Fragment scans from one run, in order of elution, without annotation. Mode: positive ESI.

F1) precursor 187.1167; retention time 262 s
187.117=100%;165.112=41%;145.984=16%;127.082=35%;118.966=33%

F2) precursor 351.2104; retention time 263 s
349.198=100%;333.209=87%;315.191=64%;303.193=44%;287.202=54%;259.210=57%;217.161=60%;197.133=64%;197.080=44%;97.097=47%

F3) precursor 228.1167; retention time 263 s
228.120=100%;211.128=13%;209.150=15%;193.176=20%;185.917=11%;175.156=23%;155.029=17%;125.126=21%;114.969=17%;96.959=13%

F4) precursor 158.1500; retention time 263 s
158.151=100%;155.973=10%;141.953=12%

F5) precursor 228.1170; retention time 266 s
228.121=100%;193.155=26%;191.175=10%;187.119=15%;175.111=8%;151.144=18%;149.130=21%;109.098=25%

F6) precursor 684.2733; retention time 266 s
682.438=45%;681.437=100%;667.240=30%;605.232=20%;536.282=20%;473.162=25%;385.085=27%;349.178=25%;341.069=28%;217.754=24%

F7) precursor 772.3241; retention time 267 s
770.497=17%;769.476=28%;755.310=13%;722.097=14%;473.142=22%;430.121=26%;429.119=55%;385.093=100%;341.070=29%;133.083=52%

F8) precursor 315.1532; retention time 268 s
299.179=48%;271.204=68%;269.182=48%;269.137=46%;253.194=100%;207.101=57%;200.083=49%;197.130=42%;187.079=65%;119.084=61%

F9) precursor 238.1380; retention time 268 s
191.959=14%;180.901=16%;179.129=50%;178.147=26%;178.121=100%;178.087=16%;177.116=19%;109.100=15%;109.061=19%;97.100=21%

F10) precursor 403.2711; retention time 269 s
360.275=3%;339.889=3%;284.220=7%;271.238=6%;270.240=100%;254.209=12%;227.217=5%;226.208=7%;185.080=4%;133.078=3%

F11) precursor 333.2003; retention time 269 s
333.202=100%;331.188=31%;317.217=96%;307.231=30%;305.206=25%;289.184=27%;271.176=46%;247.172=24%;201.164=31%;135.077=34%

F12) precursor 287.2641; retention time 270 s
287.268=76%;285.183=2%;271.240=1%;270.240=13%;269.252=1%;241.200=2%;229.156=1%;227.218=21%;226.214=100%;205.125=2%

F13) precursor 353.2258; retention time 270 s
336.219=22%;335.221=100%;317.214=15%;307.227=41%;290.221=16%;289.215=56%;271.203=22%;261.217=24%;243.210=34%;159.117=19%

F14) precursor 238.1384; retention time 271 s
238.138=100%;220.108=21%;219.131=46%;191.068=42%;178.119=21%;113.962=15%;89.063=46%

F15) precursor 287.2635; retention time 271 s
285.251=3%;270.240=20%;253.190=3%;241.207=3%;229.126=3%;228.120=5%;227.221=18%;226.216=100%;163.117=5%;129.069=2%

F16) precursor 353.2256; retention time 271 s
336.233=15%;335.220=98%;307.227=29%;290.221=16%;289.213=100%;272.206=19%;271.203=24%;244.216=21%;243.209=25%;173.129=17%

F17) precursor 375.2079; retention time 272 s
375.208=100%;373.186=10%;360.221=9%;315.204=11%;268.230=16%;225.084=8%;213.159=11%;211.094=9%;205.141=10%;156.025=9%

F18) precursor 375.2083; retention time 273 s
375.209=100%;373.202=19%;355.251=12%;328.224=12%;224.916=13%;223.170=16%;215.102=14%;163.092=11%;151.101=11%;101.058=17%

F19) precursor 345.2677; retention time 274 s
345.272=100%;343.145=1%;299.267=1%;249.176=1%;228.112=1%;227.216=10%;226.267=1%;226.214=98%;175.110=1%

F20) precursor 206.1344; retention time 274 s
206.136=100%;189.128=2%;188.122=29%;171.122=11%;133.097=12%;103.077=12%;102.051=5%;95.047=11%

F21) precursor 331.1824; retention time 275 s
329.165=48%;315.193=58%;313.180=48%;287.201=100%;266.060=38%;227.235=32%;215.105=45%;203.110=33%;175.115=47%;107.091=35%

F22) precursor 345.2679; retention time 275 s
345.272=12%;343.291=13%;324.008=2%;241.234=34%;241.196=2%;240.230=100%;227.215=3%;226.214=24%;195.142=1%;146.058=1%

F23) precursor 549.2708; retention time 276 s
547.324=42%;424.671=36%;369.152=46%;281.091=34%;268.224=36%;225.115=33%;193.047=99%;177.115=61%;149.017=33%;133.085=100%

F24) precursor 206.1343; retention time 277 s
206.137=100%;189.165=15%;176.888=8%

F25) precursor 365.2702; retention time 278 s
365.275=100%;347.310=5%;319.192=8%;307.275=14%;262.211=10%;240.225=6%;215.173=5%;193.142=5%;177.144=5%;126.048=7%

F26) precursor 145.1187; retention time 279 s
127.085=51%;127.038=59%;121.963=92%;104.007=55%;103.070=60%;89.070=100%;89.054=18%;84.960=57%

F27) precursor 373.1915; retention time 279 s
373.196=100%;371.241=27%;362.074=10%;355.194=11%;328.170=7%;310.219=7%;235.094=7%;201.122=7%;177.097=10%;163.072=8%

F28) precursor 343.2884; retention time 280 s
242.240=1%;241.234=16%;240.230=100%;226.213=2%;183.170=1%

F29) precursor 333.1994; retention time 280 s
333.200=80%;317.301=55%;315.199=77%;295.227=48%;289.186=54%;287.203=100%;253.200=59%;243.214=56%;201.176=48%;143.079=66%

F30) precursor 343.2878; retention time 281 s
343.293=17%;319.186=3%;296.056=4%;282.136=3%;281.255=3%;242.243=4%;241.231=19%;240.230=100%;183.180=3%;104.070=3%

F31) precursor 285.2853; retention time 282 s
267.266=5%;241.234=21%;240.231=100%;225.145=5%;202.918=5%;177.094=10%;165.047=6%;114.134=8%;81.070=10%;80.944=9%

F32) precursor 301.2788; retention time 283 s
301.283=65%;285.213=3%;285.175=4%;256.221=3%;255.208=8%;241.235=13%;240.231=100%;183.171=4%;147.120=2%;143.088=3%

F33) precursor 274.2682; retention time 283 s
274.271=100%;256.262=4%;192.936=6%;186.135=3%;177.163=4%;143.081=4%;105.052=5%;82.022=4%

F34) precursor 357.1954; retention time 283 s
357.200=100%;295.162=25%;275.192=19%;265.214=19%;201.162=18%;192.144=18%;165.011=21%;164.919=21%;161.117=18%;101.057=20%

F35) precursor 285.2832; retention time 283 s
266.183=80%;245.100=93%;245.076=91%;243.176=85%;241.236=62%;240.245=99%;222.887=100%;164.147=87%;152.049=67%;93.051=100%

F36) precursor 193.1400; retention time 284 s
176.983=6%;138.125=65%;121.100=6%;96.077=4%;84.079=16%;83.070=100%;82.062=16%

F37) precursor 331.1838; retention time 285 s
331.184=100%;329.205=22%;313.215=18%;289.141=29%;287.198=18%;285.186=43%;272.033=18%;189.084=18%;187.081=31%;93.063=23%

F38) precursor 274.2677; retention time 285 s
274.272=100%;256.258=4%;251.105=4%;212.238=27%;171.080=4%;157.953=6%;123.115=5%;105.058=4%;95.084=7%;85.063=5%

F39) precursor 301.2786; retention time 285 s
301.280=92%;257.227=32%;255.208=38%;240.231=100%;213.155=31%;206.095=33%;183.172=30%;161.130=29%;157.013=31%;155.090=31%

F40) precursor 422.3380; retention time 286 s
420.335=53%;343.161=30%;330.293=39%;286.269=51%;270.239=100%;251.052=27%;250.087=31%;228.229=33%;215.115=30%;102.055=26%

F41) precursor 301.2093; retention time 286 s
301.213=100%;299.016=25%;255.204=37%;240.229=43%;231.146=36%;203.014=29%;193.121=46%;124.886=25%;123.114=43%;109.098=37%

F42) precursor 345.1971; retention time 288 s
343.295=20%;343.182=63%;328.233=20%;328.201=21%;326.202=18%;311.163=24%;259.020=17%;240.229=100%;169.102=19%;135.113=19%

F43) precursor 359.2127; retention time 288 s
359.214=100%;342.217=8%;341.211=26%;341.156=5%;337.995=6%;319.231=12%;290.215=4%;254.242=19%;240.232=6%;169.029=5%

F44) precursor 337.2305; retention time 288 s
337.233=67%;319.225=100%;301.214=75%;292.234=20%;291.230=62%;273.221=96%;255.209=31%;245.224=84%;193.119=22%;109.100=22%

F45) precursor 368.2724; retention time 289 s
350.194=57%;333.199=74%;332.191=40%;305.205=38%;303.193=83%;285.189=41%;217.162=39%;205.151=41%;167.105=100%;139.080=42%

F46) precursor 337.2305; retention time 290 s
335.222=22%;319.224=93%;302.216=23%;301.215=100%;291.230=99%;273.220=92%;255.207=34%;246.228=24%;245.226=99%;193.120=27%

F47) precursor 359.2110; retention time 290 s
359.216=36%;357.201=100%;341.205=11%;318.174=4%;317.217=4%;317.182=8%;295.198=5%;240.238=5%;226.213=26%;220.936=4%

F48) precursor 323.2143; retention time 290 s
261.216=40%;261.133=35%;260.203=57%;259.204=100%;259.172=68%;242.835=41%;174.133=37%;173.133=70%;149.096=43%;131.084=61%

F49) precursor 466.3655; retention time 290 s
464.342=95%;448.316=59%;433.789=64%;410.259=62%;373.311=60%;294.244=77%;286.273=72%;270.236=60%;101.058=100%;87.044=62%

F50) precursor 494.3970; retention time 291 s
476.399=12%;432.364=21%;388.340=41%;344.313=39%;301.289=10%;300.288=100%;257.264=24%;256.260=33%;212.234=9%;133.088=8%

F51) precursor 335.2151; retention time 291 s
335.219=100%;307.222=19%;289.214=51%;272.210=14%;271.202=81%;253.192=23%;243.214=15%;197.129=12%;185.131=27%;113.095=27%

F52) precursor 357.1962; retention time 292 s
355.184=100%;340.192=35%;339.281=34%;320.219=32%;303.199=45%;302.231=43%;291.182=32%;254.245=29%;140.996=37%;136.999=47%

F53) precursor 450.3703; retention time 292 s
450.376=100%;448.344=6%;447.293=11%;431.802=7%;431.237=10%;351.252=7%;314.111=7%;300.289=10%;256.263=19%;254.212=8%

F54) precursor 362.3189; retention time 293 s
360.251=3%;360.220=3%;321.146=3%;303.673=3%;227.222=3%;226.213=17%;214.242=4%;213.241=11%;212.235=100%;157.096=3%

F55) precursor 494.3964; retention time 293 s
477.388=31%;476.395=52%;388.333=54%;300.290=100%;256.259=46%;240.882=33%;239.111=35%;206.051=67%;194.053=49%;80.052=31%

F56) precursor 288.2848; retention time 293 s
270.192=80%;270.044=67%;235.207=74%;229.195=71%;227.201=67%;227.181=100%;210.215=86%;201.165=99%;147.108=86%;106.086=95%

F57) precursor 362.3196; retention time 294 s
285.222=36%;281.156=39%;237.116=41%;227.211=36%;226.215=57%;213.245=47%;212.236=100%;212.205=46%;211.109=33%;170.054=39%

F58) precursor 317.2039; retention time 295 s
299.201=61%;272.212=17%;271.204=100%;253.197=30%;243.207=22%;230.162=25%;229.191=17%;213.159=17%;173.129=28%;147.114=20%

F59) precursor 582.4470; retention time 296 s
582.456=100%;432.363=5%;415.162=4%;388.338=13%;386.914=4%;238.252=5%;206.055=7%;193.043=4%;133.082=6%;89.058=6%

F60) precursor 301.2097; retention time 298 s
299.196=100%;299.159=24%;283.202=27%;257.230=20%;257.190=28%;255.212=84%;245.153=26%;237.159=21%;133.099=23%;109.099=32%

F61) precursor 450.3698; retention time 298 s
358.196=38%;228.105=37%;216.152=39%;215.007=38%;213.243=37%;212.239=100%;187.146=63%;171.036=41%;161.139=37%;103.073=40%

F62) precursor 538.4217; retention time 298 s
538.429=100%;527.835=4%;359.082=4%;251.115=4%;213.238=8%;212.234=30%;177.110=8%;162.034=7%;161.117=6%;134.088=5%

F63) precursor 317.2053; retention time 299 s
301.218=40%;283.207=40%;271.205=49%;255.203=100%;253.194=81%;199.147=75%;185.129=75%;171.117=41%;168.860=39%;109.099=62%

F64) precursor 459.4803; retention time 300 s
459.486=41%;457.276=1%;456.246=1%;430.147=1%;382.266=2%;304.248=1%;231.249=14%;230.246=100%;230.202=1%;212.235=1%

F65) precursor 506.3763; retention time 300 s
454.334=49%;453.339=100%;435.326=67%;408.337=50%;407.328=60%;261.185=28%;219.168=31%;201.163=27%;199.147=37%;89.057=30%

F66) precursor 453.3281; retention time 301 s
453.335=100%;408.331=13%;407.328=33%;247.167=9%;235.167=11%;219.172=25%;213.160=10%;201.162=17%;189.161=13%;187.146=15%

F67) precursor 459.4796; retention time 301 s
459.485=30%;437.186=9%;416.214=6%;415.201=5%;265.193=7%;231.250=14%;230.245=100%;219.154=5%;189.112=6%;129.090=5%

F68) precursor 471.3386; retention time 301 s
454.339=100%;453.337=57%;435.325=52%;429.120=69%;395.273=51%;203.145=54%;177.111=72%;159.113=57%;133.085=67%;123.117=53%

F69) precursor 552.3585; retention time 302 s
533.109=17%;511.339=17%;386.091=11%;385.090=62%;341.067=6%;194.052=14%;193.048=100%;150.027=6%;149.021=40%;133.087=6%

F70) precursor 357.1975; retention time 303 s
357.202=100%;355.279=4%;355.184=5%;341.062=6%;317.202=3%;193.050=3%;191.182=3%;181.100=4%;165.050=3%;144.089=4%

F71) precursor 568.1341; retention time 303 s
566.287=15%;551.129=15%;534.117=19%;385.086=34%;357.200=16%;253.147=18%;228.121=14%;193.048=100%;149.024=35%;89.055=18%

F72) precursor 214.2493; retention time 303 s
214.253=100%;196.135=5%;172.955=9%;172.060=12%;83.085=10%

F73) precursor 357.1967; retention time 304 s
355.182=100%;339.201=97%;326.057=61%;318.210=44%;299.268=41%;295.056=53%;237.111=40%;222.997=40%;176.988=66%;99.081=34%

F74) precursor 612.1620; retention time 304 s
609.354=26%;598.325=17%;578.146=26%;577.134=71%;544.304=20%;385.091=48%;359.076=29%;237.074=34%;193.048=100%;133.085=19%

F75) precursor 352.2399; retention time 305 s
335.230=23%;334.199=24%;317.212=34%;287.199=26%;271.204=100%;269.192=22%;201.164=81%;191.107=20%;187.142=29%;183.069=20%

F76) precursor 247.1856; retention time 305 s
230.184=10%;229.179=93%;191.167=4%;173.153=11%;173.090=4%;156.147=9%;155.140=100%;137.130=14%;95.085=9%;85.098=8%

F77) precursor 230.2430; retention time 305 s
230.245=100%;211.173=3%;190.044=1%;174.155=3%;95.086=2%

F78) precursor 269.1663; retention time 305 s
238.279=51%;195.101=78%;81.070=100%

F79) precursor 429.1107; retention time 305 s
429.115=100%;424.117=7%;387.095=8%;385.088=67%;384.187=8%;359.074=7%;341.063=22%;237.070=11%;145.096=8%;141.121=9%

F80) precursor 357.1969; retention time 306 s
357.199=100%;355.191=25%;313.140=12%;290.216=16%;277.213=16%;276.204=10%;226.038=14%;179.145=11%;142.940=11%;109.099=11%

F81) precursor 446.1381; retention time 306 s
444.384=23%;430.120=42%;429.118=100%;429.079=21%;385.088=61%;381.193=17%;359.082=22%;341.079=18%;193.047=27%;163.108=21%

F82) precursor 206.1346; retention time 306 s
206.137=100%;189.135=5%;188.125=17%;187.149=4%;184.090=5%;149.130=2%;149.020=2%;103.071=2%;95.080=3%

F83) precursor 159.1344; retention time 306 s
159.136=100%;130.056=13%;121.093=11%;103.076=14%

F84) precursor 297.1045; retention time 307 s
280.266=59%;261.180=100%;253.186=60%;250.097=73%;203.183=65%;160.021=52%;142.942=85%;131.080=69%;111.111=57%;83.088=69%

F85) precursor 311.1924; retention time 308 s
311.193=17%;299.096=19%;264.206=15%;257.146=30%;205.101=22%;199.071=22%;167.068=21%;165.132=41%;143.007=100%;98.983=41%

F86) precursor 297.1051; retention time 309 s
274.886=84%;257.238=43%;231.962=57%;197.029=49%;188.127=100%;173.093=78%;168.109=78%;165.052=56%;159.105=88%;95.084=77%

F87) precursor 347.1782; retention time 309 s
347.183=100%;308.093=5%;302.175=6%;281.895=4%;249.197=5%;243.096=5%;232.105=8%;231.101=10%;219.102=22%;101.053=4%

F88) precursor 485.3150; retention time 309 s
462.207=75%;439.310=89%;329.158=91%;309.112=66%;249.149=75%;231.165=66%;199.181=100%;190.167=77%;165.922=68%;103.073=77%

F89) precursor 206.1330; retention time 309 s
203.247=15%;188.126=100%;187.147=27%;178.113=56%;126.094=41%

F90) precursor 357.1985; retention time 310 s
357.203=100%;355.220=7%;339.193=17%;319.158=5%;299.158=5%;243.208=6%;207.096=5%;173.082=6%;147.112=6%;147.080=6%

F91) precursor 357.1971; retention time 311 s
355.180=17%;355.148=14%;340.197=32%;339.189=100%;271.202=20%;244.987=14%;201.052=14%;171.124=16%;106.976=17%;102.066=14%

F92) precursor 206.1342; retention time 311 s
170.115=41%;147.076=36%;144.100=45%;76.071=100%

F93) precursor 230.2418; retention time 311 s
225.119=63%;212.234=35%;194.951=74%;190.832=100%;188.118=54%;188.091=30%;161.079=81%

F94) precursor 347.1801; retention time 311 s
347.182=100%;345.248=38%;345.203=35%;331.180=41%;302.119=40%;285.185=46%;273.138=34%;219.106=33%;217.159=42%;143.082=32%

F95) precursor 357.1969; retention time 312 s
357.201=100%;355.174=10%;347.223=9%;341.198=9%;339.196=11%;337.231=11%;274.215=18%;273.143=10%;202.162=12%;183.115=12%

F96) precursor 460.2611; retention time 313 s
460.267=68%;417.209=7%;416.211=20%;415.207=97%;282.143=6%;281.140=20%;268.262=13%;135.079=25%;119.084=100%;107.086=8%

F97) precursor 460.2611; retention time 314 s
460.265=69%;416.217=39%;415.211=100%;281.138=23%;144.079=7%;135.080=20%;120.090=15%;119.084=96%;111.043=9%;103.075=8%

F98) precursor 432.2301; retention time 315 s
416.212=35%;415.282=9%;415.210=100%;281.156=6%;281.130=19%;135.079=32%;129.053=9%;120.088=7%;119.086=100%;111.041=6%

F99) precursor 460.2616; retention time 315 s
460.268=69%;442.344=24%;416.218=27%;415.210=100%;281.137=34%;217.193=20%;194.053=19%;134.090=16%;119.083=68%;119.061=17%

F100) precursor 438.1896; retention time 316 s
436.276=100%;389.723=46%;351.308=49%;329.682=83%;304.123=52%;290.956=64%;205.143=85%;199.163=46%;147.098=57%;95.084=54%

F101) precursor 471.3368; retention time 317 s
471.338=100%;408.322=49%;407.321=39%;247.167=70%;175.145=39%;133.092=45%;129.099=40%;125.093=39%;116.081=51%;103.037=37%

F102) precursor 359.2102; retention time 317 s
357.256=18%;357.209=100%;345.797=20%;325.144=23%;317.206=28%;315.180=24%;301.217=19%;189.124=18%;185.082=20%;136.076=20%

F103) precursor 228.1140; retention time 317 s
188.132=81%;186.992=68%;185.925=69%;163.936=99%;144.995=100%;139.017=71%;135.117=18%;98.069=48%

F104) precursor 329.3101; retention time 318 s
329.315=52%;269.263=19%;268.263=100%;267.170=2%;212.236=2%;211.203=2%;147.044=3%;111.075=2%;97.105=3%;81.073=2%

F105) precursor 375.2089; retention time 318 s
375.214=100%;373.241=12%;314.266=16%;287.177=11%;270.244=12%;213.123=11%;206.143=11%;151.096=13%;124.078=14%;89.057=11%

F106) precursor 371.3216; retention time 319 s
371.326=10%;369.132=11%;336.235=11%;297.226=11%;290.211=14%;269.266=14%;268.263=100%;247.163=11%;149.095=15%;128.078=11%

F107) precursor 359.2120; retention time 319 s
357.215=100%;341.221=17%;340.181=26%;339.714=25%;312.161=19%;298.129=17%;297.204=33%;254.191=19%;228.121=25%;157.099=32%

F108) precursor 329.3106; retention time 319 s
329.311=54%;313.182=5%;307.207=4%;299.160=4%;287.213=4%;270.270=3%;269.261=11%;268.263=100%;265.228=5%;149.130=5%

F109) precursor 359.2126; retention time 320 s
359.208=100%;357.273=20%;357.217=39%;317.237=18%;294.151=19%;219.149=24%;211.150=24%;206.896=21%;202.077=18%;133.101=29%

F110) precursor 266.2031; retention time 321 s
248.078=5%;247.076=17%;206.043=16%;124.037=10%;107.087=12%;98.982=100%

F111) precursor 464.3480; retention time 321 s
447.347=44%;446.341=36%;402.315=41%;358.292=82%;315.274=56%;314.264=44%;283.164=36%;271.251=52%;270.241=100%;203.071=38%

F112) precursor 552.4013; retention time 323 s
552.409=51%;534.403=12%;491.373=12%;447.354=22%;446.345=42%;403.323=25%;402.322=100%;359.288=13%;358.294=43%;314.264=18%

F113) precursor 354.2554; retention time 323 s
335.231=88%;318.162=61%;299.195=71%;289.262=61%;245.220=100%;220.164=78%;183.173=71%;173.132=78%;160.120=60%;101.024=82%

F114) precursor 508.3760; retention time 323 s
505.322=46%;446.347=29%;402.319=100%;359.769=28%;358.311=79%;314.270=52%;311.195=31%;254.196=43%;185.160=30%;101.058=39%

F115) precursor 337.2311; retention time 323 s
320.231=14%;319.226=100%;301.215=35%;291.231=23%;274.221=13%;273.221=14%;255.211=6%;245.221=15%;193.121=9%;109.101=8%

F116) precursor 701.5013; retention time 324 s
685.493=52%;684.488=100%;534.396=33%;490.373=48%;446.346=63%;403.325=13%;402.318=30%;359.295=12%;358.297=33%;133.083=16%

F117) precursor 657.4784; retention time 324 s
641.467=26%;640.464=100%;534.398=20%;491.372=25%;490.376=21%;446.344=62%;402.319=69%;358.295=43%;193.043=24%;133.084=30%

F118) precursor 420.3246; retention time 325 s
420.331=50%;376.313=6%;355.153=4%;349.240=5%;323.213=5%;227.216=30%;226.215=100%;125.057=3%;103.075=4%;102.069=5%

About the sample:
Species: Homo sapiens
Instrument: maXis
Preparation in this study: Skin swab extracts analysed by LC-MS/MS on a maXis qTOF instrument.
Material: skin swab extract
Title: skin swabs
Repository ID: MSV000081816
